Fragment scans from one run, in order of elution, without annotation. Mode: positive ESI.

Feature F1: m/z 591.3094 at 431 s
mz           Int.
591.3102     0.025
467.2318     0.110
466.2271     0.204
343.1604     0.023
303.1662     0.257
301.1507     1.000
300.1381     0.060
299.1351     0.150
273.1561     0.154
259.1403     0.021
242.1381     0.028
214.1441     0.053
213.1366     0.025
180.0995     0.502
138.0898     0.033
124.0741     0.094
120.0792     0.039

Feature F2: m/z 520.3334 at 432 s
mz           Int.
520.3326     0.296
502.3222     0.073
184.0710     0.897
124.9982     0.266
104.1056     1.000
98.9828      0.035
86.0953      0.535
81.0689      0.031
71.0721      0.057
67.0534      0.033
60.0802      0.166

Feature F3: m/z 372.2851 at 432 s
mz           Int.
372.2843     0.413
145.0992     0.137
143.0840     0.128
131.0840     0.237
129.0681     0.133
119.0841     0.202
117.0684     0.177
114.0898     0.139
107.0841     0.139
105.0685     0.365
93.0687      0.261
91.0531      0.526
81.0688      0.247
79.0532      0.433
72.0798      0.133
72.0435      1.000
67.0535      0.245
55.0538      0.123

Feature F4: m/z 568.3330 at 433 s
mz           Int.
568.3317     0.259
550.3210     0.079
184.0710     0.924
124.9983     0.253
104.1056     1.000
98.9828      0.029
91.0531      0.025
86.0953      0.554
81.0688      0.031
79.0533      0.039
71.0721      0.056
67.0533      0.026
60.0802      0.184

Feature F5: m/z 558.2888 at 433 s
mz           Int.
558.2882     0.167
499.2155     0.263
104.1057     1.000
86.0953      0.230
81.0690      0.021
71.0722      0.022
60.0802      0.031

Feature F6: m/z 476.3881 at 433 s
mz           Int.
476.3891     0.544
165.0890     0.022
132.1003     0.110
104.1057     1.000
86.0953      0.048
73.0275      0.070
60.0802      0.091
52.9320      0.022

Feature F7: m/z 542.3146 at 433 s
mz           Int.
542.3146     0.266
483.2424     0.330
184.0714     0.086
146.9798     0.073
121.1000     0.028
109.0999     0.029
104.1057     1.000
95.0844      0.068
93.0688      0.047
86.0952      0.238
83.0848      0.033
81.0688      0.067
79.0534      0.041
71.0719      0.036
69.0691      0.064
67.0535      0.068
60.0802      0.042
55.0539      0.043

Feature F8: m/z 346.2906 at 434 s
mz           Int.
279.2285     0.524
261.2180     0.274
161.1306     0.147
135.1152     0.151
123.1153     0.256
121.0997     0.216
109.0999     0.520
107.0844     0.162
95.0844      0.827
93.0688      0.235
91.0532      0.151
83.0843      0.152
81.0689      1.000
79.0533      0.198
71.0484      0.127
69.0691      0.261
67.0535      0.719
55.0538      0.187

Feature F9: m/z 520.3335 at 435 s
mz           Int.
520.3332     0.326
502.3212     0.091
184.0711     0.911
124.9983     0.251
104.1057     1.000
98.9830      0.025
86.0953      0.487
81.0688      0.026
71.0722      0.050
67.0535      0.031
60.0802      0.150

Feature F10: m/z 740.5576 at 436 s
mz           Int.
355.2587     0.765
333.2595     0.320
297.2386     1.000
279.2282     0.787
261.2178     0.187
161.1308     0.175
159.1147     0.197
147.1150     0.218
133.0994     0.165
121.0996     0.163
109.0998     0.382
107.0840     0.201
95.0843      0.558
93.0687      0.198
81.0689      0.745
69.0690      0.234
67.0535      0.411
55.0538      0.158

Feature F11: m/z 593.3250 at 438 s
mz           Int.
593.3168     0.073
468.2382     0.043
467.2316     0.071
466.2251     0.043
305.1816     0.041
302.1561     0.052
301.1507     1.000
300.1391     0.040
299.1348     0.047
273.1560     0.106
242.1367     0.030
241.1303     0.041
227.1150     0.041
180.0996     0.515
167.0918     0.027
138.0896     0.029
120.0790     0.038
108.0794     0.027

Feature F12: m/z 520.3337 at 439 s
mz           Int.
520.3331     0.333
502.3230     0.077
184.0710     0.978
124.9983     0.247
104.1057     1.000
98.9829      0.028
95.0843      0.020
86.0953      0.476
81.0688      0.030
71.0721      0.055
67.0535      0.031
60.0802      0.166

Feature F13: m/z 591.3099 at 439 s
mz           Int.
591.3094     0.130
467.2307     0.096
466.2280     0.270
390.7072     0.034
343.1599     0.035
303.1661     0.292
301.1507     1.000
300.1381     0.081
299.1347     0.396
273.1562     0.093
242.1373     0.056
241.1318     0.064
180.0996     0.595
175.1978     0.037
138.0898     0.049
124.0742     0.109
120.0791     0.047
70.0644      0.038

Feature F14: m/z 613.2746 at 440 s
mz           Int.
516.2913     0.167
498.2821     0.388
480.2719     0.513
462.2610     1.000
337.2482     0.299
319.2375     0.210
227.1402     0.152
213.1611     0.101
209.1299     0.228
208.0611     0.150
199.1458     0.126
185.1302     0.099
159.1146     0.124
157.0991     0.104
145.0992     0.096
126.0204     0.699
107.0842     0.102
81.0689      0.099

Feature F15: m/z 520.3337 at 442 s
mz           Int.
520.3328     0.325
502.3232     0.085
184.0710     1.000
124.9983     0.296
104.1056     0.979
98.9829      0.031
95.0842      0.026
86.0953      0.515
81.0688      0.037
71.0720      0.052
67.0534      0.038
60.0802      0.159

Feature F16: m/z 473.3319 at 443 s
mz           Int.
473.3323     0.051
368.2913     0.038
189.1211     0.124
171.1116     0.026
165.0889     0.034
131.0840     0.025
130.0847     0.062
129.1007     0.185
105.0688     0.035
95.0844      0.030
93.0687      0.033
91.0533      0.052
84.0797      1.000
81.0688      0.041
79.0532      0.038
70.0643      0.048
67.0534      0.053
55.0538      0.024

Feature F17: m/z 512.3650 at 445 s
mz           Int.
512.3629     0.292
394.2030     0.021
341.3001     0.027
340.2870     0.030
184.0712     0.161
124.9983     0.141
104.1057     1.000
98.9829      0.064
95.0845      0.026
86.0953      0.292
71.0721      0.034
69.0692      0.030
60.0803      0.097
55.0539      0.024

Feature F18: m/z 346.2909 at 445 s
mz           Int.
279.2284     0.538
261.2180     0.268
243.2074     0.174
173.1153     0.152
161.1305     0.125
123.1153     0.246
121.0995     0.171
109.0998     0.501
107.0842     0.142
95.0843      0.810
93.0687      0.231
91.0532      0.135
83.0844      0.161
81.0688      1.000
79.0533      0.207
69.0690      0.208
67.0535      0.762
55.0539      0.192

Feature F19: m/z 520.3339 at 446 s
mz           Int.
520.3326     0.336
502.3227     0.068
184.0711     1.000
124.9983     0.292
104.1057     0.983
98.9832      0.034
95.0842      0.029
86.0953      0.554
81.0688      0.031
71.0721      0.053
67.0534      0.042
60.0802      0.188

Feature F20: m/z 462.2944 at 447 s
mz           Int.
165.0892     0.095
157.0995     0.057
145.0996     0.063
131.0841     0.111
129.0682     0.055
126.0203     0.070
122.0949     0.291
119.0841     0.092
117.0681     0.078
107.0840     0.050
105.0686     1.000
95.0844      0.093
93.0688      0.107
91.0531      0.186
81.0689      0.127
79.0531      0.130
69.0690      0.069
67.0535      0.094

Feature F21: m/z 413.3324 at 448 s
mz           Int.
395.3214     0.485
280.2585     0.025
185.1263     0.024
155.0084     0.032
137.0581     0.020
116.0692     0.126
98.9829      0.032
88.0746      0.044
86.0953      0.023
84.0797      0.051
70.0643      1.000

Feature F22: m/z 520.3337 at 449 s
mz           Int.
520.3327     0.305
502.3221     0.074
184.0710     1.000
124.9983     0.290
104.1057     0.993
98.9827      0.027
95.0844      0.028
86.0953      0.539
81.0688      0.032
71.0721      0.065
67.0535      0.032
60.0802      0.177

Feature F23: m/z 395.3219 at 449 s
mz           Int.
395.3213     0.536
185.1262     0.035
116.0692     0.178
70.0643      1.000

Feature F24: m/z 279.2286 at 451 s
mz           Int.
279.2280     0.217
261.2176     0.061
219.0541     1.000
201.0439     0.528
173.0492     0.138
149.0215     0.269
123.1153     0.045
121.0997     0.055
109.0997     0.090
107.0843     0.052
95.0843      0.212
95.0479      0.051
93.0688      0.068
81.0689      0.258
79.0533      0.068
69.0690      0.062
67.0535      0.200
55.0538      0.047

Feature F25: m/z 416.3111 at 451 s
mz           Int.
398.2996     0.144
276.2289     0.055
122.0950     0.127
121.0997     0.021
119.0842     0.025
105.0686     1.000
93.0686      0.024
81.0689      0.032
79.0532      0.045
70.0643      0.022
67.0534      0.028

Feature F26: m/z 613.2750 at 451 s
mz           Int.
516.2916     0.184
498.2814     0.448
480.2710     0.568
462.2606     1.000
337.2480     0.333
319.2376     0.182
227.1400     0.185
209.1296     0.193
208.0613     0.131
199.1456     0.110
185.1301     0.104
159.1146     0.143
157.0991     0.112
145.0993     0.098
126.0203     0.675
107.0841     0.123
105.0684     0.130
81.0689      0.113

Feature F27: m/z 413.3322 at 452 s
mz           Int.
395.3215     0.539
280.2594     0.031
185.1264     0.030
155.0086     0.041
116.0692     0.123
98.9831      0.035
88.0745      0.048
84.0799      0.026
70.0643      1.000

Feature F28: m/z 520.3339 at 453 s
mz           Int.
520.3328     0.291
502.3215     0.075
184.0710     0.959
124.9982     0.283
104.1056     1.000
98.9828      0.034
95.0842      0.024
86.0953      0.512
81.0689      0.037
71.0721      0.066
67.0534      0.033
60.0802      0.155

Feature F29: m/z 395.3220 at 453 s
mz           Int.
395.3217     0.499
185.1267     0.024
116.0692     0.172
95.0847      0.022
70.0643      1.000
57.0693      0.022

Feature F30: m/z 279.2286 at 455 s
mz           Int.
279.2280     0.203
261.2178     0.066
219.0541     1.000
201.0438     0.573
173.0493     0.153
149.0215     0.362
135.1150     0.038
121.0997     0.047
109.0998     0.086
107.0842     0.037
95.0843      0.181
95.0480      0.058
93.0687      0.060
81.0689      0.218
79.0530      0.064
69.0690      0.053
67.0535      0.188
55.0538      0.053

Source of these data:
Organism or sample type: Mus musculus
MS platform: Q Exactive
Material: feces
Strain: C57BL/6J
Method: Q Exactive
Study: Hyperglycemic Gut Antibiotic Resilience
